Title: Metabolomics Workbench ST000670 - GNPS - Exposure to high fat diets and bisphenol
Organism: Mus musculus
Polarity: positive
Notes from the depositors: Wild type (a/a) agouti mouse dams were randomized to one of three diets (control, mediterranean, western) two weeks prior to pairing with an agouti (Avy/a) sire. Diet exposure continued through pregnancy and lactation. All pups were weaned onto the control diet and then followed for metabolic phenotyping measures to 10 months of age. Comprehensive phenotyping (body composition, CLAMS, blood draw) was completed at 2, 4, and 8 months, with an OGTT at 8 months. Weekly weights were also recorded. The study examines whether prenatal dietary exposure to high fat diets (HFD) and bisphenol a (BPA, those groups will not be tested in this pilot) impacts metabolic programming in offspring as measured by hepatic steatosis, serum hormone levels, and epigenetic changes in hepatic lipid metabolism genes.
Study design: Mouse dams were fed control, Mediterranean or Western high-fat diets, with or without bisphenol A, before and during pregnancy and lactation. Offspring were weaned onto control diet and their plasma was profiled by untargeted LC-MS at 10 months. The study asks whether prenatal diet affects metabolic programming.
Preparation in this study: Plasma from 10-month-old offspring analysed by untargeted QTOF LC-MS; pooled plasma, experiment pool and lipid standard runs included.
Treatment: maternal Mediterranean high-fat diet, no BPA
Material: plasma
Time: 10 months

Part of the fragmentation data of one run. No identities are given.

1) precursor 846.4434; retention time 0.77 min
mz: [119.086, 281.139, 415.211, 432.238, 846.443]
y: [9.88, 7.31, 100.00, 29.05, 14.14]

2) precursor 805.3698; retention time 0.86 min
mz: [391.164, 437.194, 453.167, 805.367]
y: [6.60, 100.00, 17.85, 26.37]

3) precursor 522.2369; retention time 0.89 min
mz: [260.992, 337.024, 393.087, 437.194, 449.150, 522.239]
y: [4.38, 8.97, 34.52, 27.81, 100.00, 11.33]

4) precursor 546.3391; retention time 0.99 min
mz: [88.112, 119.085, 133.065, 135.079, 263.125, 281.139, 398.201, 415.211, 490.122, 501.286]
y: [5.55, 17.83, 4.95, 7.43, 4.46, 7.29, 12.28, 100.00, 5.22, 7.33]

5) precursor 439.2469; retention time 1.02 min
mz: [119.086, 133.064, 135.078, 239.150, 251.130, 261.112, 263.126, 279.135, 355.228, 357.165, 385.203, 397.205, 413.203, 414.240, 430.230, 430.257, 430.314, 439.243]
y: [100.00, 69.40, 7.23, 21.56, 99.35, 61.09, 20.37, 12.32, 11.73, 9.15, 27.37, 20.21, 12.65, 9.38, 7.17, 94.66, 10.04, 56.02]

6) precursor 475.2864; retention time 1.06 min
mz: [119.086, 120.088, 184.073, 415.214, 440.250, 450.298, 458.260, 460.269, 468.309, 475.281]
y: [8.67, 5.27, 23.39, 4.36, 8.06, 9.72, 8.05, 6.65, 100.00, 15.30]

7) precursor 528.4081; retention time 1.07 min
mz: [89.061, 133.087, 161.135, 177.112, 261.112, 263.129, 371.229, 415.208, 439.249, 457.260, 502.280, 502.317, 511.387, 528.411]
y: [2.76, 10.85, 2.61, 3.49, 5.00, 3.47, 16.43, 2.44, 7.56, 10.78, 6.90, 52.54, 23.11, 100.00]

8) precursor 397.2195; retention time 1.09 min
mz: [69.035, 95.048, 101.023, 107.086, 119.085, 129.054, 133.064, 135.079, 145.101, 149.095, 157.100, 161.095, 171.117, 199.111, 207.101, 217.124, 263.128, 321.239]
y: [6.96, 7.63, 9.07, 16.87, 86.84, 9.12, 49.78, 71.15, 11.72, 15.49, 9.71, 7.71, 10.10, 11.67, 76.50, 8.29, 100.00, 56.62]

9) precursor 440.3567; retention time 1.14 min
mz: [133.085, 263.130, 264.130, 283.174, 398.205, 398.327, 423.333, 440.356]
y: [4.05, 4.98, 5.23, 4.50, 29.96, 100.00, 8.64, 16.09]

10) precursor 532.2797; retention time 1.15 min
mz: [104.107, 124.999, 184.073, 473.205, 502.328, 520.340, 532.279]
y: [4.38, 5.19, 100.00, 10.80, 5.22, 42.48, 74.07]

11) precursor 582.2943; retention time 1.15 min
mz: [146.981, 162.955, 361.273, 383.258, 507.247, 523.223, 566.322, 582.296]
y: [2.76, 4.43, 3.94, 4.74, 26.00, 23.33, 49.63, 100.00]

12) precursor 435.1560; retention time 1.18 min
mz: [135.076, 208.105, 209.112, 265.135, 274.274, 299.166, 301.141, 340.259, 399.207, 399.251, 399.330, 435.157]
y: [4.60, 4.75, 7.62, 9.20, 10.96, 8.20, 14.59, 4.05, 19.81, 22.38, 100.00, 55.32]

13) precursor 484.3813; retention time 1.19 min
mz: [89.058, 133.086, 199.111, 207.101, 263.130, 273.245, 397.202, 399.208, 399.239, 399.330, 425.317, 435.145, 435.183, 442.258, 442.354, 467.336, 467.358, 484.386]
y: [8.82, 16.96, 6.97, 22.00, 27.83, 9.52, 69.92, 11.51, 18.09, 23.49, 16.97, 13.73, 8.58, 25.10, 96.19, 8.89, 56.05, 100.00]

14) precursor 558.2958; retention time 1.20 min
mz: [162.955, 337.273, 385.274, 499.223, 518.326, 526.291, 526.351, 558.296]
y: [4.86, 1.39, 30.96, 21.96, 4.99, 18.59, 2.22, 100.00]

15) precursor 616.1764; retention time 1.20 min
mz: [385.273, 499.223, 526.295, 557.162, 558.295, 616.177]
y: [5.22, 19.51, 5.42, 8.98, 67.82, 100.00]

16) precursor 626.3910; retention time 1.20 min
mz: [184.073, 550.327, 557.161, 558.295, 568.341, 616.177, 626.394]
y: [15.81, 4.56, 13.07, 13.35, 100.00, 59.86, 8.32]

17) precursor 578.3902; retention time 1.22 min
mz: [184.073, 491.275, 502.328, 520.341, 547.353, 548.270, 548.360, 550.345, 566.330, 578.394]
y: [43.51, 8.26, 4.19, 100.00, 9.75, 5.39, 5.96, 21.89, 5.61, 12.10]

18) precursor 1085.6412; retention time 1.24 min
mz: [520.342, 542.323, 544.341, 566.323, 1063.676]
y: [14.29, 7.15, 16.76, 8.98, 100.00]

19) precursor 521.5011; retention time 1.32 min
mz: [104.108, 105.111, 125.000, 184.073, 185.076, 503.333, 519.678]
y: [16.65, 5.40, 6.60, 100.00, 33.51, 47.80, 5.29]

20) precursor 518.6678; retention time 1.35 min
mz: [104.107, 124.999, 184.073, 337.276, 473.201, 474.210, 500.312, 502.330]
y: [12.15, 5.36, 100.00, 4.89, 29.17, 7.35, 23.04, 11.95]

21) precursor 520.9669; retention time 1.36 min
mz: [104.108, 125.000, 184.074, 185.076, 502.330, 503.333]
y: [17.69, 6.34, 100.00, 12.66, 12.43, 20.48]

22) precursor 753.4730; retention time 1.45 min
mz: [337.273, 483.248, 542.322, 753.476]
y: [3.07, 41.65, 26.17, 100.00]

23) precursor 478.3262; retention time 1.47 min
mz: [306.280, 337.275, 460.283]
y: [8.09, 100.00, 35.59]

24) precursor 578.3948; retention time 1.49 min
mz: [184.073, 459.248, 502.329, 518.321, 520.340, 570.354, 578.386]
y: [34.77, 9.17, 4.81, 48.75, 100.00, 27.00, 13.39]

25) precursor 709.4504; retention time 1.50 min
mz: [184.073, 313.274, 459.246, 502.327, 518.320, 520.340, 578.330, 578.379, 709.450]
y: [2.03, 0.90, 2.52, 0.89, 10.23, 18.07, 2.25, 2.07, 100.00]

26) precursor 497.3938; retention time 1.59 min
mz: [86.097, 104.108, 105.111, 125.000, 184.073, 185.076, 314.278, 479.333, 495.756]
y: [4.49, 21.05, 8.29, 9.08, 100.00, 38.19, 8.25, 59.18, 6.29]

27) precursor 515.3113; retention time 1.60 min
mz: [104.107, 184.073, 185.076, 186.077, 313.272, 315.279, 478.327, 480.335, 498.346, 515.314]
y: [13.83, 42.36, 19.62, 13.75, 6.68, 4.10, 17.32, 19.75, 100.00, 11.36]

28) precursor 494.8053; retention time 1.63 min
mz: [91.363, 184.073, 228.997, 478.333]
y: [16.39, 91.94, 51.90, 100.00]

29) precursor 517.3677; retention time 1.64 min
mz: [177.113, 283.175, 327.202, 459.249, 495.388, 512.417, 515.720, 517.372]
y: [2.47, 2.70, 41.06, 3.25, 6.12, 61.38, 2.61, 100.00]

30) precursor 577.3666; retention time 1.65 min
mz: [184.074, 552.344, 570.356, 577.372]
y: [22.00, 9.02, 47.44, 100.00]

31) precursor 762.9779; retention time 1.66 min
mz: [104.108, 478.331, 496.343, 570.354, 577.372, 762.982]
y: [9.96, 7.79, 4.18, 6.45, 100.00, 67.68]

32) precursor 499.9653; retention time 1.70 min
mz: [104.107, 105.111, 184.074, 185.076, 186.077, 187.080, 419.251, 436.176, 461.185, 478.219, 478.329, 481.339, 482.344, 496.338, 497.347]
y: [6.29, 4.27, 27.96, 15.11, 23.51, 6.29, 6.48, 6.69, 5.58, 4.01, 100.00, 15.80, 7.03, 8.10, 8.63]

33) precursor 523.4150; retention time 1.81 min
mz: [86.098, 104.108, 105.111, 125.000, 184.074, 185.077, 258.111, 340.294, 446.276, 505.350, 520.341, 521.689]
y: [5.29, 25.93, 9.17, 8.51, 100.00, 42.99, 4.01, 8.45, 4.03, 79.18, 4.14, 7.95]

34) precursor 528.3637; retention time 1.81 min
mz: [184.074, 185.076, 186.078, 387.289, 469.290, 506.352, 524.362, 528.365]
y: [33.45, 15.36, 9.54, 4.15, 21.63, 16.16, 100.00, 71.58]

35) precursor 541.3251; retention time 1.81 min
mz: [104.107, 184.073, 185.077, 339.220, 339.288, 387.289, 425.260, 457.204, 469.293, 475.215, 501.222, 504.279, 504.346, 506.349, 523.360, 524.363, 528.316, 528.364]
y: [30.56, 26.27, 5.48, 8.00, 19.86, 7.14, 8.18, 4.72, 61.44, 15.46, 7.24, 13.53, 41.34, 9.27, 9.54, 43.17, 18.75, 100.00]

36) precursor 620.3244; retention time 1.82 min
mz: [184.074, 445.200, 504.274, 504.342, 522.356, 541.332, 560.303, 580.408, 620.324]
y: [14.23, 3.77, 8.15, 9.70, 90.33, 6.41, 10.21, 4.92, 100.00]

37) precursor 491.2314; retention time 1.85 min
mz: [147.021, 165.031, 183.042, 195.122, 229.003, 338.210, 363.310, 379.107, 380.338, 435.171, 491.234]
y: [4.50, 15.54, 21.19, 22.18, 45.36, 8.76, 29.05, 8.20, 12.44, 100.00, 17.36]

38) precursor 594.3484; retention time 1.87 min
mz: [146.982, 184.073, 339.290, 485.264, 535.280, 544.338, 594.354]
y: [4.16, 3.79, 8.69, 61.82, 35.25, 12.90, 100.00]

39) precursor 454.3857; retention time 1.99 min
mz: [313.274, 409.332, 413.263, 431.314, 454.387]
y: [7.00, 24.71, 6.87, 100.00, 54.39]

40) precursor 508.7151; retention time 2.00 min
mz: [104.107, 124.999, 184.075, 265.187, 313.278, 339.291, 379.160, 409.332, 431.316, 435.170, 436.174, 454.301, 454.385, 465.276, 483.378, 491.377, 492.288, 492.349]
y: [16.22, 11.03, 48.88, 6.56, 23.51, 9.64, 9.80, 46.42, 27.59, 31.92, 13.45, 72.06, 100.00, 6.95, 7.08, 7.14, 14.29, 19.66]

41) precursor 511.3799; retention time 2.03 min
mz: [104.108, 105.111, 125.000, 184.074, 185.076, 328.293, 493.349]
y: [17.25, 4.76, 5.12, 100.00, 22.77, 4.13, 38.59]

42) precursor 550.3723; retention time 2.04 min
mz: [119.085, 120.089, 133.086, 177.113, 184.072, 327.202, 491.241, 509.408, 526.432, 533.283, 550.376]
y: [16.16, 5.61, 8.21, 6.81, 9.57, 60.39, 11.27, 11.28, 100.00, 48.90, 79.61]

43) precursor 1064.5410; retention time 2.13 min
mz: [531.275, 532.337, 576.333, 589.328, 1064.541]
y: [24.69, 4.12, 100.00, 40.72, 9.78]

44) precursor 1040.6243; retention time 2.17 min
mz: [510.355, 553.255, 618.378, 620.377, 1040.625]
y: [100.00, 28.42, 5.95, 16.82, 19.85]

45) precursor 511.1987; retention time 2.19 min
mz: [184.072, 443.335, 455.136, 511.200]
y: [6.12, 59.13, 34.99, 100.00]

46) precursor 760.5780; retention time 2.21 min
mz: [133.086, 177.112, 503.306, 547.332, 716.551, 760.579]
y: [3.55, 2.85, 7.04, 12.12, 30.03, 100.00]

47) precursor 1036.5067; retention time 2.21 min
mz: [397.202, 531.273, 546.353, 547.349, 548.300, 548.360, 716.548, 760.578, 1036.511]
y: [6.45, 100.00, 12.42, 28.30, 43.70, 11.57, 4.76, 79.59, 36.55]

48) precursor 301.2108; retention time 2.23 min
mz: [69.072, 132.931, 274.133, 274.275, 301.212]
y: [2.30, 3.20, 4.02, 19.35, 100.00]

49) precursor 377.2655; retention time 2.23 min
mz: [133.097, 147.021, 161.132, 179.179, 195.123, 245.227, 263.238, 313.204, 317.190, 321.027, 331.216, 337.275, 354.232, 355.284, 372.309, 372.348, 373.274, 377.265]
y: [1.12, 0.87, 0.95, 0.94, 3.01, 6.74, 13.49, 4.65, 1.03, 1.03, 6.22, 13.96, 0.84, 11.11, 2.30, 0.87, 0.87, 100.00]

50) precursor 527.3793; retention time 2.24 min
mz: [184.073, 185.077, 186.077, 399.308, 527.380]
y: [14.69, 8.35, 10.44, 100.00, 46.88]

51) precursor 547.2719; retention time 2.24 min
mz: [146.982, 341.306, 342.309, 487.280, 488.284]
y: [31.75, 27.99, 29.89, 36.71, 100.00]

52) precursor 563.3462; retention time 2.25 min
mz: [162.955, 341.303, 488.282, 503.253, 504.258, 547.359]
y: [21.01, 7.18, 9.18, 100.00, 65.80, 16.57]

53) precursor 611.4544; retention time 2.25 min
mz: [184.073, 313.205, 331.216, 503.255, 504.259, 524.370, 551.435, 562.328, 563.329]
y: [5.55, 13.07, 14.70, 13.28, 20.17, 11.98, 17.37, 32.81, 100.00]

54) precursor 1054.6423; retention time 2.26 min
mz: [184.073, 459.280, 524.372, 672.419, 672.527, 1054.640]
y: [8.13, 9.75, 100.00, 7.53, 40.97, 17.21]

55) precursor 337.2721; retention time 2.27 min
mz: [57.036, 67.056, 84.080, 207.106, 216.113, 314.208, 332.223, 337.275]
y: [2.31, 7.51, 5.60, 6.60, 4.49, 29.39, 12.52, 100.00]

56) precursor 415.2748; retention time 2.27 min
mz: [295.196, 313.206, 331.215, 337.272, 355.216, 355.254, 373.228, 373.265]
y: [15.54, 87.21, 100.00, 15.77, 16.75, 4.59, 22.36, 6.19]

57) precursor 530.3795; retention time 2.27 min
mz: [184.074, 274.275, 331.218, 341.306, 347.314, 471.307, 504.347, 522.357, 523.358, 530.381]
y: [6.54, 3.19, 1.28, 12.73, 4.68, 26.25, 2.48, 31.18, 1.68, 100.00]

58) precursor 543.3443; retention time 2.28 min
mz: [104.106, 119.085, 240.100, 263.131, 307.118, 341.306, 342.310, 347.316, 348.314, 397.200, 411.177, 471.307, 472.308, 484.255, 522.350, 530.382, 531.273, 531.382]
y: [4.03, 5.19, 7.04, 4.42, 7.90, 18.68, 14.44, 6.11, 4.49, 8.42, 10.89, 29.79, 25.34, 5.74, 9.10, 61.43, 100.00, 92.87]

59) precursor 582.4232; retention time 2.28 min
mz: [184.073, 489.289, 524.372, 531.273, 548.361, 582.424]
y: [36.04, 6.68, 100.00, 31.91, 16.04, 11.14]

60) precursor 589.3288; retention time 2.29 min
mz: [59.062, 184.073, 524.371, 531.275, 548.364, 582.422, 589.327]
y: [15.72, 15.43, 43.46, 4.83, 2.77, 4.38, 100.00]

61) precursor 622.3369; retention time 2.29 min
mz: [506.295, 524.373, 562.322, 589.328, 589.430, 622.341]
y: [6.14, 11.35, 7.79, 58.54, 100.00, 73.97]

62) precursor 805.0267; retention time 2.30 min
mz: [617.178, 650.440, 677.480]
y: [23.25, 11.38, 100.00]

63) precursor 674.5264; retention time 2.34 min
mz: [133.086, 149.023, 177.112, 184.073, 262.082, 391.282, 391.344, 459.277, 460.285, 461.282, 487.270, 546.348, 614.182, 615.194, 615.352, 616.178, 657.501, 674.532]
y: [3.38, 5.39, 2.72, 7.22, 1.52, 2.85, 1.51, 3.81, 9.06, 6.76, 1.69, 7.90, 14.28, 1.46, 1.97, 6.35, 2.49, 100.00]

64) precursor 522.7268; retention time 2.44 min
mz: [104.107, 124.998, 184.073, 339.225, 357.239, 359.248, 495.251, 504.342, 506.359, 520.680]
y: [17.11, 7.74, 100.00, 8.35, 4.45, 4.46, 4.49, 23.02, 10.05, 5.52]

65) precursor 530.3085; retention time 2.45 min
mz: [184.073, 185.076, 186.077, 427.280, 471.306, 509.369, 526.378, 527.379]
y: [9.16, 6.40, 6.69, 4.45, 39.65, 10.19, 5.76, 100.00]

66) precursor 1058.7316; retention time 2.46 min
mz: [487.281, 524.373, 545.404, 546.354, 1047.739, 1048.741, 1058.726]
y: [5.69, 23.00, 30.66, 17.79, 100.00, 17.19, 24.26]

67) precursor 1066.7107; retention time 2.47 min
mz: [524.372, 805.032, 1047.740, 1058.726, 1059.227, 1066.715]
y: [2.65, 2.00, 8.03, 42.29, 19.53, 100.00]

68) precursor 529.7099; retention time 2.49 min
mz: [104.108, 184.076, 186.075, 300.290, 341.306, 346.324, 426.279, 426.306, 427.279, 470.303, 470.327, 471.306, 511.375]
y: [14.60, 6.83, 7.29, 49.16, 11.12, 5.14, 10.90, 4.44, 22.72, 43.15, 4.66, 100.00, 10.97]

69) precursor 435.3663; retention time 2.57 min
mz: [89.060, 127.084, 133.086, 133.099, 151.101, 165.032, 177.112, 184.072, 198.088, 229.002, 239.148, 346.019, 352.195, 393.229, 417.330, 435.369]
y: [9.17, 3.02, 13.15, 4.64, 14.42, 6.89, 3.12, 10.91, 5.66, 4.06, 70.51, 8.73, 15.10, 5.32, 5.48, 100.00]

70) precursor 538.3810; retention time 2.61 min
mz: [133.087, 177.113, 184.073, 239.148, 435.369, 452.395, 520.376, 536.713, 538.387]
y: [5.18, 4.20, 49.58, 71.53, 40.21, 70.31, 5.43, 3.37, 100.00]

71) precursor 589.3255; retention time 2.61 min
mz: [59.062, 119.086, 263.128, 307.115, 397.203, 411.178, 452.387, 531.275, 538.390, 576.332, 576.402, 589.328]
y: [31.91, 4.83, 11.52, 3.45, 10.24, 3.53, 3.17, 75.20, 12.41, 32.40, 3.13, 100.00]

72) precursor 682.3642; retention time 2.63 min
mz: [525.180, 581.244, 637.307, 659.288, 682.364]
y: [2.14, 10.53, 20.35, 12.74, 100.00]

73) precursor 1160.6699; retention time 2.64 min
mz: [524.373, 695.362, 1160.673]
y: [100.00, 12.95, 15.05]

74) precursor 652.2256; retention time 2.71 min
mz: [184.072, 195.123, 391.342, 408.368, 579.223, 635.289, 637.309]
y: [25.98, 16.80, 24.35, 11.93, 4.60, 100.00, 4.15]
